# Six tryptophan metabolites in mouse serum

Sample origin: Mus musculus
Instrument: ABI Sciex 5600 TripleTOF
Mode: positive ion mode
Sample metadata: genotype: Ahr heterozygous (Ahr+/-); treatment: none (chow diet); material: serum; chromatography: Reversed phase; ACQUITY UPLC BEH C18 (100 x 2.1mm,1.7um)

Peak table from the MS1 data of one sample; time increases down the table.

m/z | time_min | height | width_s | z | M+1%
120.0802 | 6.48 | 1.3e3 | 8 | - | -
166.0857 | 6.48 | 1.1e3 | 10 | - | -
68.0115 | 6.48 | 1.0e3 | 433 | - | -
188.0703 | 6.48 | 8.4e2 | 13 | 1 | 17
226.1057 | 6.48 | 6.8e2 | 8 | - | -
204.1232 | 6.48 | 5.5e2 | 8 | - | -
225.1110 | 6.48 | 5.1e2 | 10 | - | -
183.0999 | 6.48 | 4.7e2 | 10 | - | -
495.1595 | 6.48 | 4.3e2 | 13 | - | -
818.4777 | 6.48 | 4.1e2 | 18 | 1 | 28
413.2636 | 6.48 | 2.4e2 | 85 | - | -
562.2421 | 6.48 | 2.2e2 | 18 | - | -
267.9947 | 6.48 | 1.7e2 | 10 | - | -
355.1095 | 6.48 | 1.1e2 | 18 | - | -
353.1665 | 6.48 | 1.1e2 | 18 | - | -
283.9680 | 6.48 | 1.0e2 | 10 | - | -
247.0952 | 6.48 | 9.9e1 | 13 | - | -
293.1379 | 6.48 | 9.0e1 | 21 | - | -
186.9558 | 6.48 | 8.6e1 | 28 | - | -
308.0905 | 6.52 | 1.6e3 | 13 | 1 | 14
234.1484 | 6.52 | 1.5e3 | 8 | - | -
307.0828 | 6.52 | 5.9e2 | 13 | - | -
130.0644 | 6.52 | 4.3e2 | 18 | - | -
527.0474 | 6.52 | 2.9e2 | 47 | - | -
517.1434 | 6.52 | 1.7e2 | 41 | - | -
525.2875 | 6.56 | 1.7e3 | 8 | - | -
360.2121 | 6.56 | 5.4e2 | 16 | - | -
375.1984 | 6.56 | 4.5e2 | 13 | - | -
388.1957 | 6.56 | 3.2e2 | 13 | - | -
464.2035 | 6.56 | 3.2e2 | 18 | - | -
301.1616 | 6.56 | 1.5e2 | 21 | - | -
314.1528 | 6.56 | 1.1e2 | 18 | - | -
848.4794 | 6.56 | 1.0e2 | 16 | - | -
255.1196 | 6.61 | 2.1e3 | 8 | - | -
429.2690 | 6.61 | 8.4e2 | 10 | - | -
139.0745 | 6.61 | 5.1e2 | 13 | - | -
317.1559 | 6.61 | 2.3e2 | 23 | - | -
929.5409 | 6.61 | 2.1e2 | 13 | - | -
203.0516 | 6.61 | 1.6e2 | 28 | - | -
518.2119 | 6.61 | 1.1e2 | 13 | - | -
82.9960 | 6.61 | 8.6e1 | 67 | - | -
303.1777 | 6.65 | 1.3e3 | 18 | - | -
345.1738 | 6.65 | 1.1e3 | 10 | - | -
355.2313 | 6.65 | 8.1e2 | 13 | - | -
372.2587 | 6.65 | 6.3e2 | 13 | - | -
400.2891 | 6.65 | 4.8e2 | 13 | - | -
721.4229 | 6.65 | 4.1e2 | 18 | - | -
437.2312 | 6.65 | 2.7e2 | 18 | - | -
169.0841 | 6.65 | 2.7e2 | 18 | - | -
283.1142 | 6.65 | 2.5e2 | 31 | - | -
511.2714 | 6.65 | 2.4e2 | 10 | - | -
249.1106 | 6.65 | 1.8e2 | 16 | - | -
476.2658 | 6.65 | 1.8e2 | 16 | - | -
190.9317 | 6.65 | 1.7e2 | 21 | - | -
208.9436 | 6.65 | 1.5e2 | 57 | - | -
239.1268 | 6.65 | 1.5e2 | 31 | - | -
89.9392 | 6.65 | 1.3e2 | 83 | - | -
126.9608 | 6.65 | 1.0e2 | 62 | - | -
159.9625 | 6.65 | 7.2e1 | 41 | - | -
391.1937 | 6.69 | 5.9e2 | 18 | - | -
460.2503 | 6.69 | 3.9e2 | 10 | - | -
185.1146 | 6.69 | 3.5e2 | 16 | - | -
657.8672 | 6.69 | 3.0e2 | 13 | - | -
437.2375 | 6.69 | 2.7e2 | 26 | - | -
512.2646 | 6.69 | 2.2e2 | 16 | - | -
530.2785 | 6.69 | 1.9e2 | 18 | - | -
249.1856 | 6.69 | 1.5e2 | 26 | - | -
571.0132 | 6.69 | 1.4e2 | 41 | - | -
149.0229 | 6.69 | 1.3e2 | 80 | - | -
60.0442 | 6.69 | 1.2e2 | 83 | - | -
420.1786 | 6.74 | 8.4e2 | 13 | - | -
241.1430 | 6.74 | 6.5e2 | 21 | - | -
672.3703 | 6.74 | 3.4e2 | 13 | - | -
554.2730 | 6.74 | 3.3e2 | 23 | - | -
68.9932 | 6.74 | 1.4e2 | 83 | - | -
532.2951 | 6.78 | 4.8e2 | 18 | - | -
265.1042 | 6.78 | 2.6e2 | 49 | - | -
682.8588 | 6.78 | 2.1e2 | 10 | 2 | 54
313.0616 | 6.82 | 2.0e3 | 10 | - | -
314.0664 | 6.82 | 7.2e2 | 13 | - | -
617.2322 | 6.82 | 1.1e2 | 21 | - | -
622.2159 | 6.87 | 6.5e2 | 13 | - | -
706.4004 | 6.87 | 3.2e2 | 18 | 2 | 77
713.9087 | 6.87 | 2.6e2 | 21 | - | -
719.4075 | 6.87 | 2.3e2 | 21 | - | -
521.0729 | 6.87 | 2.2e2 | 36 | - | -
627.3271 | 6.87 | 1.7e2 | 28 | - | -
55.9340 | 6.87 | 8.4e1 | 52 | - | -
153.0909 | 6.91 | 4.7e2 | 10 | - | -
832.4921 | 6.91 | 3.5e2 | 31 | - | -
187.0960 | 6.91 | 3.3e2 | 21 | - | -
251.1252 | 6.91 | 1.4e2 | 23 | - | -
124.0861 | 6.91 | 9.7e1 | 39 | - | -
419.2246 | 6.95 | 3.7e2 | 18 | - | -
761.9345 | 6.95 | 3.7e2 | 28 | 2 | 72
124.9644 | 6.95 | 2.4e2 | 114 | - | -
838.4810 | 6.95 | 2.2e2 | 23 | - | -
279.1196 | 6.95 | 1.8e2 | 23 | - | -
414.2665 | 6.95 | 1.8e2 | 28 | - | -
825.4843 | 6.95 | 1.2e2 | 23 | - | -
297.1325 | 6.95 | 1.2e2 | 13 | - | -
392.2864 | 6.95 | 1.1e2 | 36 | - | -
205.0848 | 6.95 | 1.0e2 | 21 | - | -
416.2840 | 6.99 | 8.9e2 | 10 | - | -
183.1003 | 6.99 | 8.8e2 | 8 | - | -
399.2594 | 6.99 | 7.0e2 | 13 | - | -
137.0956 | 6.99 | 4.4e2 | 16 | - | -
309.1312 | 6.99 | 4.4e2 | 23 | - | -
173.0797 | 6.99 | 4.2e2 | 10 | - | -
209.0795 | 6.99 | 3.1e2 | 10 | - | -
943.5564 | 6.99 | 2.7e2 | 28 | 1 | 65
209.1130 | 6.99 | 2.4e2 | 8 | - | -
165.0905 | 6.99 | 2.2e2 | 16 | - | -
156.9652 | 6.99 | 1.9e2 | 41 | - | -
119.0849 | 6.99 | 1.7e2 | 28 | - | -
237.1098 | 6.99 | 8.2e1 | 26 | - | -
435.2206 | 7.04 | 6.7e2 | 10 | - | -
311.1467 | 7.04 | 6.7e2 | 10 | - | -
642.8707 | 7.04 | 3.1e2 | 13 | 2 | 83
345.1870 | 7.04 | 3.1e2 | 16 | - | -
481.2644 | 7.04 | 2.8e2 | 21 | - | -
325.2221 | 7.04 | 2.8e2 | 18 | - | -
588.3392 | 7.04 | 1.8e2 | 18 | - | -
657.8761 | 7.04 | 1.7e2 | 26 | - | -
195.9121 | 7.04 | 1.3e2 | 67 | - | -
347.2038 | 7.08 | 1.7e3 | 21 | 1 | 15
167.1042 | 7.12 | 1.9e3 | 8 | - | -
335.0217 | 7.12 | 6.8e2 | 13 | - | -
991.6169 | 7.12 | 4.6e2 | 18 | - | -
991.6789 | 7.12 | 4.1e2 | 10 | - | -
991.5559 | 7.12 | 3.8e2 | 18 | - | -
991.8043 | 7.12 | 3.6e2 | 13 | - | -
933.3449 | 7.12 | 3.6e2 | 8 | - | -
881.4991 | 7.12 | 3.3e2 | 10 | - | -
991.8664 | 7.12 | 3.3e2 | 13 | - | -
991.7420 | 7.12 | 3.3e2 | 13 | - | -
933.5223 | 7.12 | 2.9e2 | 10 | - | -
991.4899 | 7.12 | 2.8e2 | 13 | - | -
933.4043 | 7.12 | 2.7e2 | 13 | - | -
881.6617 | 7.12 | 2.6e2 | 16 | - | -
933.2872 | 7.12 | 2.4e2 | 16 | - | -
768.9402 | 7.12 | 2.0e2 | 28 | - | -
881.5484 | 7.12 | 1.9e2 | 16 | - | -
873.0089 | 7.12 | 1.8e2 | 23 | - | -
933.6403 | 7.12 | 1.6e2 | 13 | - | -
290.1962 | 7.17 | 1.3e3 | 18 | - | -
227.1268 | 7.17 | 1.0e3 | 16 | - | -
394.1961 | 7.17 | 9.9e2 | 10 | - | -
754.4428 | 7.17 | 3.2e2 | 18 | - | -
698.4033 | 7.17 | 3.1e2 | 23 | 2 | 77
361.1834 | 7.17 | 2.7e2 | 21 | - | -
594.3444 | 7.17 | 2.6e2 | 21 | - | -
357.0027 | 7.17 | 1.4e2 | 10 | - | -
886.0149 | 7.17 | 1.3e2 | 13 | - | -
378.9854 | 7.17 | 1.3e2 | 16 | - | -
839.4814 | 7.17 | 1.3e2 | 13 | - | -
383.1120 | 7.21 | 2.2e3 | 8 | - | -
436.1594 | 7.21 | 1.8e3 | 8 | - | -
419.1337 | 7.21 | 1.5e3 | 8 | - | -
243.1014 | 7.21 | 1.4e3 | 8 | - | -
513.0713 | 7.21 | 7.9e2 | 8 | - | -
462.2653 | 7.21 | 4.0e2 | 18 | - | -
543.1702 | 7.21 | 4.0e2 | 18 | - | -
480.2759 | 7.21 | 3.6e2 | 13 | - | -
929.0402 | 7.21 | 2.6e2 | 16 | - | -
308.2066 | 7.21 | 2.4e2 | 13 | - | -
307.0561 | 7.21 | 2.0e2 | 13 | - | -
714.4119 | 7.21 | 1.6e2 | 18 | - | -
549.0301 | 7.21 | 1.5e2 | 26 | - | -
287.1458 | 7.21 | 1.3e2 | 36 | - | -
235.0939 | 7.25 | 6.3e2 | 16 | - | -
365.0319 | 7.25 | 2.0e2 | 10 | - | -
411.1979 | 7.30 | 1.8e3 | 10 | - | -
389.2170 | 7.30 | 1.3e3 | 8 | - | -
460.3112 | 7.30 | 9.9e2 | 16 | - | -
478.1854 | 7.30 | 9.3e2 | 16 | - | -
158.9610 | 7.30 | 8.2e2 | 88 | - | -
273.1673 | 7.30 | 7.5e2 | 16 | - | -
443.2839 | 7.30 | 6.9e2 | 10 | - | -
239.0890 | 7.30 | 5.2e2 | 16 | - | -
809.4700 | 7.30 | 3.8e2 | 28 | - | -
753.9392 | 7.30 | 3.2e2 | 23 | 1 | 70
478.2639 | 7.30 | 2.8e2 | 16 | - | -
936.0399 | 7.30 | 2.5e2 | 34 | - | -
594.8413 | 7.30 | 1.9e2 | 18 | - | -
249.1099 | 7.30 | 1.7e2 | 39 | - | -
83.9964 | 7.30 | 1.1e2 | 83 | - | -
267.1195 | 7.34 | 2.2e3 | 10 | - | -
512.2685 | 7.34 | 9.7e2 | 41 | - | -
880.0113 | 7.34 | 5.3e2 | 10 | - | -
229.1422 | 7.34 | 4.7e2 | 10 | - | -
555.2765 | 7.34 | 4.1e2 | 10 | - | -
928.5365 | 7.34 | 3.6e2 | 21 | - | -
769.4463 | 7.34 | 3.6e2 | 23 | - | -
950.0437 | 7.34 | 3.3e2 | 10 | - | -
658.3753 | 7.34 | 3.2e2 | 21 | - | -
824.9771 | 7.34 | 2.9e2 | 21 | - | -
96.9603 | 7.34 | 2.2e2 | 60 | - | -
299.1438 | 7.34 | 2.1e2 | 16 | - | -
525.2862 | 7.34 | 2.1e2 | 16 | - | -
572.3630 | 7.34 | 2.0e2 | 21 | - | -
329.1575 | 7.34 | 2.0e2 | 13 | - | -
72.9366 | 7.34 | 1.4e2 | 80 | - | -
552.2589 | 7.38 | 2.0e3 | 10 | 1 | 40
574.2424 | 7.38 | 7.3e2 | 13 | 1 | 30
391.2302 | 7.43 | 1.9e3 | 18 | - | -
492.2003 | 7.43 | 6.1e2 | 13 | - | -
301.1184 | 7.47 | 7.9e2 | 13 | - | -
302.1029 | 7.47 | 5.6e2 | 8 | - | -
479.2499 | 7.47 | 5.0e2 | 16 | - | -
369.2474 | 7.47 | 2.4e2 | 21 | - | -
358.1825 | 7.51 | 1.5e3 | 10 | - | -
288.0535 | 7.51 | 6.8e2 | 16 | - | -
817.4824 | 7.51 | 5.3e2 | 18 | - | -
891.5140 | 7.51 | 4.4e2 | 16 | - | -
920.5433 | 7.51 | 3.9e2 | 13 | - | -
650.3766 | 7.51 | 3.7e2 | 23 | - | -
405.2120 | 7.51 | 3.4e2 | 18 | - | -
761.4431 | 7.51 | 3.1e2 | 21 | - | -
705.9124 | 7.51 | 3.0e2 | 23 | - | -
290.1966 | 7.56 | 1.9e3 | 13 | - | -
474.1562 | 7.56 | 8.8e2 | 10 | - | -
199.0942 | 7.56 | 2.1e2 | 18 | - | -
944.5366 | 7.56 | 1.7e2 | 36 | - | -
271.1544 | 7.60 | 2.1e3 | 10 | - | -
536.2639 | 7.60 | 1.6e3 | 10 | 1 | 44
109.1004 | 7.60 | 8.6e2 | 8 | - | -
155.1063 | 7.60 | 8.1e2 | 18 | - | -
504.3368 | 7.60 | 7.8e2 | 10 | - | -
487.3107 | 7.60 | 7.6e2 | 13 | - | -
567.2738 | 7.60 | 7.4e2 | 10 | - | -
498.2881 | 7.60 | 6.6e2 | 13 | - | -
991.5729 | 7.60 | 5.3e2 | 21 | - | -
317.1938 | 7.60 | 4.6e2 | 16 | - | -
189.0893 | 7.60 | 4.0e2 | 16 | - | -
872.0120 | 7.60 | 3.0e2 | 18 | 2 | 161
237.1090 | 7.64 | 8.9e2 | 13 | - | -
528.2625 | 7.64 | 5.3e2 | 34 | - | -
936.0548 | 7.64 | 3.8e2 | 28 | 2 | 86
761.4555 | 7.64 | 3.4e2 | 23 | - | -
716.2999 | 7.64 | 1.6e2 | 31 | - | -
269.1356 | 7.69 | 1.7e3 | 16 | - | -
277.1009 | 7.69 | 1.6e3 | 16 | - | -
278.1962 | 7.69 | 1.2e3 | 8 | - | -
503.2161 | 7.69 | 1.2e3 | 8 | - | -
197.1165 | 7.69 | 9.5e2 | 13 | - | -
271.0889 | 7.69 | 7.8e2 | 10 | - | -
513.2694 | 7.69 | 2.7e2 | 31 | - | -
113.9618 | 7.69 | 1.7e2 | 39 | - | -
567.1951 | 7.69 | 1.7e2 | 28 | - | -
987.9756 | 7.73 | 1.2e3 | 10 | - | -
983.5848 | 7.73 | 7.8e2 | 16 | 2 | 79
480.2727 | 7.73 | 7.5e2 | 16 | - | -
960.2216 | 7.73 | 7.1e2 | 10 | - | -
325.1710 | 7.73 | 5.6e2 | 13 | - | -
816.4825 | 7.73 | 4.7e2 | 26 | - | -
747.4633 | 7.73 | 4.5e2 | 13 | - | -
928.5580 | 7.73 | 3.8e2 | 26 | - | -
927.5486 | 7.77 | 6.0e2 | 34 | 2 | 108
983.5956 | 7.77 | 6.0e2 | 18 | 2 | 103
430.3009 | 7.77 | 5.9e2 | 16 | - | -
413.2710 | 7.77 | 5.1e2 | 21 | - | -
553.3189 | 7.81 | 2.0e3 | 13 | 1 | 32
531.3341 | 7.81 | 4.2e2 | 10 | - | -
585.2056 | 7.86 | 1.8e3 | 10 | 1 | 52
576.2556 | 7.86 | 1.2e3 | 13 | 1 | 47
241.1405 | 7.86 | 1.1e3 | 8 | - | -
984.5799 | 7.86 | 4.8e2 | 16 | - | -
947.5630 | 7.86 | 4.4e2 | 18 | - | -
922.8793 | 7.86 | 3.7e2 | 16 | - | -
992.5901 | 7.86 | 3.7e2 | 13 | - | -
997.5841 | 7.86 | 3.0e2 | 21 | - | -
449.2364 | 7.86 | 2.7e2 | 16 | - | -
908.8057 | 7.86 | 2.6e2 | 13 | - | -
257.1361 | 7.86 | 2.1e2 | 23 | - | -
195.0991 | 7.90 | 1.9e3 | 10 | - | -
549.3176 | 7.90 | 9.0e2 | 18 | - | -
570.2413 | 7.90 | 5.9e2 | 13 | - | -
109.1009 | 7.90 | 4.8e2 | 8 | - | -
361.2197 | 7.94 | 3.7e2 | 21 | - | -
959.5716 | 7.94 | 2.9e2 | 28 | - | -
789.4899 | 7.94 | 2.5e2 | 16 | - | -
479.2808 | 7.99 | 1.7e3 | 13 | - | -
457.2999 | 7.99 | 3.3e2 | 16 | - | -
925.5669 | 7.99 | 1.6e2 | 23 | - | -
55.0086 | 7.99 | 1.4e2 | 16 | - | -
322.2213 | 8.03 | 1.5e3 | 16 | - | -
448.2508 | 8.07 | 1.3e3 | 10 | - | -
546.2456 | 8.07 | 1.3e3 | 16 | 1 | 35
540.2299 | 8.07 | 5.8e2 | 10 | - | -
614.2330 | 8.07 | 4.5e2 | 13 | 1 | 53
474.3255 | 8.07 | 3.2e2 | 16 | - | -
291.1308 | 8.07 | 2.1e2 | 10 | - | -
493.2615 | 8.07 | 2.1e2 | 18 | - | -
597.3443 | 8.12 | 1.3e3 | 13 | - | -
560.2603 | 8.12 | 1.3e3 | 13 | 1 | 44
552.2590 | 8.12 | 5.9e2 | 10 | - | -
323.0587 | 8.12 | 5.8e2 | 16 | - | -
569.2084 | 8.12 | 5.4e2 | 8 | - | -
953.5905 | 8.12 | 3.8e2 | 18 | - | -
996.5872 | 8.12 | 3.7e2 | 23 | - | -
949.5803 | 8.12 | 3.6e2 | 18 | - | -
236.1682 | 8.12 | 3.5e2 | 18 | - | -
416.9954 | 8.12 | 3.3e2 | 13 | - | -
325.1609 | 8.12 | 3.2e2 | 13 | - | -
610.2347 | 8.12 | 3.0e2 | 13 | - | -
279.1183 | 8.12 | 2.8e2 | 21 | - | -
161.0954 | 8.12 | 2.0e2 | 26 | - | -
930.5641 | 8.12 | 2.0e2 | 13 | - | -
870.0392 | 8.12 | 1.5e2 | 18 | - | -
351.0155 | 8.16 | 8.1e2 | 13 | - | -
367.0218 | 8.16 | 4.6e2 | 13 | - | -
842.2717 | 8.16 | 3.5e2 | 10 | - | -
341.1528 | 8.16 | 3.0e2 | 18 | - | -
297.1649 | 8.16 | 2.6e2 | 10 | - | -
217.1056 | 8.16 | 2.4e2 | 98 | - | -
969.5827 | 8.16 | 2.3e2 | 28 | - | -
443.1864 | 8.16 | 1.7e2 | 21 | - | -
971.7996 | 8.16 | 1.3e2 | 31 | - | -
533.2970 | 8.20 | 1.2e3 | 13 | - | -
534.2938 | 8.20 | 6.0e2 | 16 | - | -
523.3075 | 8.25 | 1.8e3 | 16 | 1 | 27
463.2693 | 8.25 | 1.5e3 | 18 | 1 | 26
227.1279 | 8.25 | 4.3e2 | 16 | - | -
518.3507 | 8.25 | 3.9e2 | 13 | - | -
501.3257 | 8.25 | 3.3e2 | 18 | - | -
626.2321 | 8.25 | 3.3e2 | 23 | - | -
998.5846 | 8.25 | 1.4e2 | 21 | - | -
267.1202 | 8.29 | 1.7e3 | 16 | 1 | 17
371.2580 | 8.29 | 1.2e3 | 10 | 1 | 35
558.2455 | 8.29 | 8.6e2 | 13 | - | -
641.3714 | 8.29 | 8.1e2 | 10 | 1 | 34
353.2476 | 8.29 | 7.3e2 | 10 | - | -
332.1793 | 8.29 | 3.5e2 | 10 | - | -
124.0866 | 8.29 | 8.2e1 | 23 | - | -
389.2678 | 8.33 | 8.1e2 | 10 | 1 | 29
405.2473 | 8.33 | 7.3e2 | 18 | - | -
311.1469 | 8.33 | 6.6e2 | 23 | - | -
385.1472 | 8.33 | 4.6e2 | 21 | - | -
611.2315 | 8.33 | 3.3e2 | 23 | - | -
241.1425 | 8.33 | 2.9e2 | 16 | - | -
561.2578 | 8.33 | 2.6e2 | 18 | - | -
447.2685 | 8.38 | 5.9e2 | 13 | - | -
574.2392 | 8.38 | 4.1e2 | 21 | - | -
672.2371 | 8.38 | 3.2e2 | 13 | - | -
359.2042 | 8.38 | 2.6e2 | 21 | - | -
335.1238 | 8.38 | 2.4e2 | 31 | - | -
141.9581 | 8.38 | 1.6e2 | 60 | - | -
108.0799 | 8.38 | 1.3e2 | 21 | - | -
249.1850 | 8.42 | 9.8e1 | 23 | - | -
315.1235 | 8.46 | 4.9e2 | 10 | 1 | 35
284.1005 | 8.46 | 2.9e2 | 10 | - | -
551.2449 | 8.46 | 2.6e2 | 21 | - | -
518.2513 | 8.46 | 1.1e2 | 18 | - | -
249.1094 | 8.51 | 1.8e3 | 10 | - | -
567.3329 | 8.51 | 1.6e3 | 16 | 1 | 33
576.2572 | 8.51 | 1.6e3 | 13 | 1 | 23
549.3186 | 8.51 | 1.1e3 | 26 | - | -
570.2399 | 8.51 | 9.4e2 | 13 | - | -
449.2710 | 8.51 | 7.7e2 | 21 | - | -
522.2491 | 8.51 | 7.3e2 | 10 | - | -
586.2087 | 8.51 | 5.2e2 | 16 | 1 | 59
567.1944 | 8.51 | 4.2e2 | 18 | - | -
285.6244 | 8.51 | 4.0e2 | 10 | - | -
314.1231 | 8.51 | 3.8e2 | 10 | - | -
562.3800 | 8.51 | 3.5e2 | 10 | - | -
545.3535 | 8.51 | 3.1e2 | 13 | - | -
304.6143 | 8.51 | 3.0e2 | 10 | - | -
306.1384 | 8.51 | 2.5e2 | 16 | - | -
275.0961 | 8.51 | 2.2e2 | 18 | - | -
425.2098 | 8.51 | 1.6e2 | 23 | - | -
385.1840 | 8.51 | 1.1e2 | 10 | - | -
139.1112 | 8.55 | 2.4e3 | 8 | - | -
500.2674 | 8.55 | 1.9e3 | 10 | 1 | 35
157.1220 | 8.55 | 9.8e2 | 10 | - | -
355.1726 | 8.55 | 2.3e2 | 18 | - | -
373.1837 | 8.55 | 1.9e2 | 13 | - | -
413.2636 | 8.55 | 1.5e2 | 18 | - | -
56.0116 | 8.55 | 1.2e2 | 39 | - | -
593.3322 | 8.68 | 1.9e3 | 13 | - | -
611.3634 | 8.68 | 1.6e3 | 13 | 1 | 38
517.2931 | 8.68 | 1.2e3 | 8 | - | -
831.3501 | 8.68 | 8.2e2 | 23 | - | -
407.2792 | 8.68 | 6.7e2 | 13 | - | -
298.0709 | 8.68 | 5.3e2 | 13 | - | -
121.1006 | 8.68 | 4.8e2 | 13 | - | -
398.2534 | 8.68 | 2.9e2 | 23 | - | -
285.1081 | 8.72 | 2.2e3 | 18 | - | -
228.4247 | 8.72 | 2.0e3 | 13 | - | -
341.0933 | 8.72 | 1.8e3 | 16 | - | -
274.9958 | 8.72 | 1.8e3 | 10 | - | -
318.6533 | 8.72 | 1.7e3 | 13 | - | -
303.0734 | 8.72 | 1.6e3 | 10 | - | -
568.1953 | 8.72 | 1.5e3 | 13 | - | -
233.5419 | 8.72 | 1.4e3 | 13 | - | -
301.0721 | 8.72 | 1.4e3 | 10 | - | -
273.9015 | 8.72 | 1.3e3 | 10 | - | -
266.1269 | 8.72 | 1.2e3 | 10 | - | -
153.0903 | 8.72 | 9.7e2 | 16 | - | -
494.2993 | 8.72 | 8.3e2 | 13 | - | -
